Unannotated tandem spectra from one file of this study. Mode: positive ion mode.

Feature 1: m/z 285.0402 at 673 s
strong (>30%): 85.0283 262.1279
medium (5-30%): 203.0548
weak (<5%): 103.0388 185.0443

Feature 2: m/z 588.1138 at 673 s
strong (>30%): 200.0404
medium (5-30%): 240.0326 304.0247
weak (<5%): 222.0217

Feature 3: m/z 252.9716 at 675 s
strong (>30%): 233.0984
medium (5-30%): 191.0767
weak (<5%): 216.0718

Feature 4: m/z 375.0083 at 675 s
strong (>30%): 171.9927 200.0239 218.0341 244.0137
medium (5-30%): 86.9876 114.9712 116.9505 149.8063 153.1316 172.0291 174.0083 216.0189 241.0508 288.0576 306.0682 315.0661

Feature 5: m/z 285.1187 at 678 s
strong (>30%): 263.0735

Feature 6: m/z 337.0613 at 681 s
strong (>30%): 255.1122 283.1070
medium (5-30%): 241.0966 301.1173
weak (<5%): 227.1172 229.0966 257.1274

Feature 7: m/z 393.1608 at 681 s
strong (>30%): 204.0868 337.0616
medium (5-30%): 160.0606 204.0245 247.0665 279.0562 337.1237
weak (<5%): 132.0656 138.0527 176.0920 203.0769 217.0560 221.0874 233.0507

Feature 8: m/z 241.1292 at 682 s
strong (>30%): 167.0313
medium (5-30%): 226.1050 226.1173
weak (<5%): 91.9036 107.0103 209.1846 222.8739 226.0608

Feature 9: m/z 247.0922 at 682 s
strong (>30%): 229.1542
medium (5-30%): 142.0861
weak (<5%): 132.0653 229.1179

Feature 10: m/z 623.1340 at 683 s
strong (>30%): 337.2729 450.2015 460.1859 478.1965
medium (5-30%): 297.1226 302.1744 478.3285
weak (<5%): 86.0963 269.1278 271.1071 287.1381 387.1574 390.1808 432.1909

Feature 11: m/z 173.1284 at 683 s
strong (>30%): 119.0491 123.0439
medium (5-30%): 95.0490 147.0439 165.0545
weak (<5%): 91.0542 121.0647

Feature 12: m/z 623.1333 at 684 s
strong (>30%): 337.2729 450.2015 460.1859 478.1965
medium (5-30%): 297.1226 302.1744 478.3285
weak (<5%): 86.0963 269.1278 271.1071 287.1381 387.1574 390.1808 432.1909
